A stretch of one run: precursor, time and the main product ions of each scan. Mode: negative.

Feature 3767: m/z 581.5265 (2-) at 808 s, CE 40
│ Product m/z │ rel_int │
│ 555.8345 │ 61 │
│ 535.5197 │ 100 │
│ 484.0013 │ 50 │
│ 417.7918 │ 50 │
│ 272.0187 │ 54 │
│ 127.6050 │ 48 │
│ 89.4419 │ 56 │
│ 82.4579 │ 42 │

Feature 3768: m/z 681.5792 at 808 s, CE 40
│ Product m/z │ rel_int │
│ 61.9868 │ 100 │

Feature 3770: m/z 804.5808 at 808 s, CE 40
│ Product m/z │ rel_int │
│ 761.2532 │ 6 │
│ 683.6447 │ 6 │
│ 353.8037 │ 5 │
│ 329.2511 │ 10 │
│ 281.2488 │ 8 │
│ 235.8643 │ 5 │
│ 158.9744 │ 19 │
│ 115.9194 │ 100 │
│ 89.9362 │ 5 │
│ 85.9339 │ 5 │
│ 78.9575 │ 10 │
│ 69.0754 │ 5 │

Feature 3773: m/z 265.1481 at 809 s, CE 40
│ Product m/z │ rel_int │
│ 265.1481 │ 81 │
│ 245.0051 │ 3 │
│ 244.9843 │ 10 │
│ 224.9973 │ 3 │
│ 216.9897 │ 10 │
│ 204.9913 │ 5 │
│ 178.9917 │ 6 │
│ 176.9963 │ 2 │
│ 156.9896 │ 3 │
│ 128.9949 │ 4 │
│ 116.9940 │ 2 │
│ 96.9586 │ 100 │
│ 74.0232 │ 2 │
│ 68.9941 │ 2 │

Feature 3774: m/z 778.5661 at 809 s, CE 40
│ Product m/z │ rel_int │
│ 442.8566 │ 4 │
│ 298.9824 │ 4 │
│ 217.8387 │ 4 │
│ 158.9745 │ 23 │
│ 116.9271 │ 4 │
│ 115.9194 │ 100 │
│ 107.8709 │ 4 │
│ 61.9867 │ 7 │

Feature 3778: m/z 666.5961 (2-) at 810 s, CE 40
│ Product m/z │ rel_int │
│ 1127.6725 │ 10 │
│ 1066.6307 │ 10 │
│ 912.0128 │ 11 │
│ 620.5909 │ 100 │
│ 458.7472 │ 10 │
│ 365.3627 │ 16 │
│ 165.0155 │ 9 │
│ 151.8705 │ 8 │
│ 139.2985 │ 9 │
│ 136.6717 │ 9 │
│ 110.1952 │ 9 │

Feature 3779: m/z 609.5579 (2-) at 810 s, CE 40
│ Product m/z │ rel_int │
│ 1177.2911 │ 74 │
│ 856.1187 │ 61 │
│ 563.5530 │ 100 │
│ 418.4898 │ 55 │
│ 394.5378 │ 51 │
│ 316.0260 │ 51 │
│ 96.5118 │ 87 │

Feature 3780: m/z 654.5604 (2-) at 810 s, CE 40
│ Product m/z │ rel_int │
│ 1298.7131 │ 98 │
│ 1136.4418 │ 98 │
│ 1019.9154 │ 92 │
│ 425.7917 │ 97 │
│ 245.7472 │ 100 │
│ 164.9183 │ 80 │
│ 161.0063 │ 79 │
│ 128.0272 │ 81 │
│ 96.8923 │ 75 │
│ 90.5318 │ 78 │

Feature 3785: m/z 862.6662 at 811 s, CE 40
│ Product m/z │ rel_int │
│ 785.6519 │ 6 │
│ 78.9575 │ 9 │
│ 61.9868 │ 100 │

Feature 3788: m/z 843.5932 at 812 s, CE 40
│ Product m/z │ rel_int │
│ 158.9745 │ 24 │
│ 116.9272 │ 3 │
│ 115.9193 │ 100 │
│ 78.9574 │ 3 │

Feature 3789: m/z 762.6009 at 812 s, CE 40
│ Product m/z │ rel_int │
│ 61.9868 │ 100 │

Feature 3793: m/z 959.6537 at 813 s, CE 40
│ Product m/z │ rel_int │
│ 158.9744 │ 29 │
│ 116.9274 │ 3 │
│ 115.9193 │ 100 │
│ 99.9245 │ 2 │

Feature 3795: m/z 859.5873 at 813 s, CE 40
│ Product m/z │ rel_int │
│ 799.6682 │ 20 │
│ 652.8026 │ 2 │
│ 168.0421 │ 6 │
│ 158.9744 │ 28 │
│ 116.9273 │ 2 │
│ 115.9193 │ 100 │
│ 99.9244 │ 4 │
│ 78.9575 │ 27 │

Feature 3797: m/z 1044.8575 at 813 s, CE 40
│ Product m/z │ rel_int │
│ 531.8535 │ 72 │
│ 523.4916 │ 68 │
│ 393.3072 │ 66 │
│ 115.9196 │ 100 │

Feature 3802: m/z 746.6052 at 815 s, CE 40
│ Product m/z │ rel_int │
│ 61.9868 │ 100 │

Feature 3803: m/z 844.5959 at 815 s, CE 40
│ Product m/z │ rel_int │
│ 605.1521 │ 3 │
│ 359.3203 │ 3 │
│ 339.7887 │ 3 │
│ 309.8681 │ 3 │
│ 159.9755 │ 5 │
│ 158.9746 │ 20 │
│ 152.9951 │ 3 │
│ 116.9270 │ 5 │
│ 116.9197 │ 22 │
│ 115.9194 │ 100 │
│ 99.9247 │ 3 │
│ 78.9576 │ 7 │
│ 69.9073 │ 2 │
│ 59.9003 │ 3 │

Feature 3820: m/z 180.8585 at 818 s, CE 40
│ Product m/z │ rel_int │
│ 180.8584 │ 100 │
│ 164.8946 │ 5 │
│ 163.8870 │ 10 │
│ 161.0015 │ 2 │
│ 160.9857 │ 1 │
│ 148.0906 │ 1 │
│ 140.9948 │ 3 │
│ 136.9823 │ 6 │
│ 132.9895 │ 2 │
│ 117.9018 │ 1 │
│ 115.9193 │ 1 │
│ 92.9926 │ 3 │
│ 79.9556 │ 4 │
│ 68.9942 │ 4 │

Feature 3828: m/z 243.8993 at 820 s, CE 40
│ Product m/z │ rel_int │
│ 243.8997 │ 19 │
│ 197.9058 │ 20 │
│ 159.8929 │ 4 │
│ 151.9124 │ 2 │
│ 61.9868 │ 100 │

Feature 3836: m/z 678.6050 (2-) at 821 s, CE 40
│ Product m/z │ rel_int │
│ 1146.1801 │ 7 │
│ 1100.8982 │ 7 │
│ 928.3147 │ 6 │
│ 805.9473 │ 7 │
│ 762.8287 │ 7 │
│ 632.5996 │ 100 │
│ 571.7544 │ 6 │
│ 493.2591 │ 7 │
│ 390.3748 │ 18 │
│ 378.3763 │ 10 │
│ 244.8413 │ 6 │
│ 122.5888 │ 6 │
│ 100.6900 │ 5 │
│ 99.7449 │ 5 │

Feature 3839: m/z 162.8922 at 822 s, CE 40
│ Product m/z │ rel_int │
│ 162.8926 │ 100 │
│ 145.8897 │ 6 │
│ 142.9913 │ 4 │
│ 121.0397 │ 1 │
│ 118.9916 │ 2 │
│ 116.9196 │ 3 │
│ 94.9925 │ 1 │
│ 92.9943 │ 9 │
│ 91.0174 │ 1 │
│ 79.9563 │ 1 │
│ 68.9942 │ 1 │

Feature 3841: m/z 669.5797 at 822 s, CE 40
│ Product m/z │ rel_int │
│ 61.9868 │ 100 │

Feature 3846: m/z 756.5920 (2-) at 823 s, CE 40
│ Product m/z │ rel_int │
│ 756.5934 │ 69 │
│ 464.3165 │ 5 │
│ 446.3054 │ 3 │
│ 337.3122 │ 13 │
│ 309.2797 │ 100 │
│ 283.2654 │ 6 │
│ 281.2484 │ 12 │
│ 267.2697 │ 3 │
│ 255.2331 │ 31 │
│ 196.0372 │ 3 │
│ 140.0107 │ 4 │

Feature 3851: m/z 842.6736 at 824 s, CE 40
│ Product m/z │ rel_int │
│ 796.6677 │ 100 │
│ 634.6149 │ 71 │
│ 378.3755 │ 20 │
│ 353.3442 │ 8 │
│ 335.3337 │ 10 │
│ 179.0551 │ 15 │
│ 161.0437 │ 7 │
│ 119.0338 │ 32 │
│ 113.0229 │ 18 │
│ 101.0231 │ 36 │
│ 89.0229 │ 51 │
│ 85.0277 │ 7 │
│ 71.0124 │ 59 │
│ 59.0124 │ 53 │

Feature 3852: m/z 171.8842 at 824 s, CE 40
│ Product m/z │ rel_int │
│ 171.8835 │ 7 │
│ 154.0862 │ 22 │
│ 136.8618 │ 2 │
│ 134.8642 │ 3 │
│ 130.0861 │ 73 │
│ 128.1067 │ 23 │
│ 125.8911 │ 100 │
│ 112.0754 │ 21 │
│ 61.9868 │ 67 │
│ 58.0283 │ 34 │

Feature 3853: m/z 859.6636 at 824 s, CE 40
│ Product m/z │ rel_int │
│ 799.6719 │ 58 │
│ 168.0420 │ 22 │
│ 158.9745 │ 9 │
│ 115.9193 │ 38 │
│ 78.9575 │ 95 │
│ 61.9868 │ 100 │

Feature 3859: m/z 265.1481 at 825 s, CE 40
│ Product m/z │ rel_int │
│ 265.1483 │ 74 │
│ 245.0048 │ 3 │
│ 244.9842 │ 5 │
│ 224.9983 │ 4 │
│ 216.9892 │ 9 │
│ 205.0079 │ 3 │
│ 204.9900 │ 5 │
│ 198.1315 │ 2 │
│ 197.0032 │ 3 │
│ 178.9912 │ 3 │
│ 176.9949 │ 2 │
│ 156.9895 │ 2 │
│ 116.9941 │ 2 │
│ 96.9586 │ 100 │

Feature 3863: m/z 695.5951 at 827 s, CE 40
│ Product m/z │ rel_int │
│ 115.9195 │ 2 │
│ 61.9868 │ 100 │

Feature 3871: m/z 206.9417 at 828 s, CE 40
│ Product m/z │ rel_int │
│ 206.9421 │ 15 │
│ 186.9988 │ 8 │
│ 174.8602 │ 71 │
│ 171.8811 │ 5 │
│ 166.9916 │ 8 │
│ 164.8946 │ 100 │
│ 162.9819 │ 8 │
│ 160.8852 │ 31 │
│ 143.0490 │ 6 │
│ 118.9918 │ 7 │
│ 116.9943 │ 7 │
│ 92.9942 │ 7 │
│ 79.9559 │ 3 │
│ 75.0018 │ 3 │

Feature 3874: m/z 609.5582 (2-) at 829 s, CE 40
│ Product m/z │ rel_int │
│ 1118.6067 │ 55 │
│ 714.9706 │ 62 │
│ 563.5478 │ 100 │
│ 553.9549 │ 63 │
│ 550.1159 │ 58 │
│ 463.3407 │ 52 │
│ 363.0059 │ 64 │
│ 297.2925 │ 62 │
│ 294.4361 │ 60 │
│ 228.2742 │ 48 │
│ 168.5505 │ 57 │
│ 85.0392 │ 55 │

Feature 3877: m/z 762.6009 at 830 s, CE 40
│ Product m/z │ rel_int │
│ 61.9868 │ 100 │

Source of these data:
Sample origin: Mus musculus
MS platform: Thermo Q Exactive Plus Orbitrap
Method: negative ion mode, reversed phase C18
Time: 8 weeks post-surgery
Treatment: transverse aortic constriction
Genotype: Fgf21 floxed control (wild type)
Material: heart
Study: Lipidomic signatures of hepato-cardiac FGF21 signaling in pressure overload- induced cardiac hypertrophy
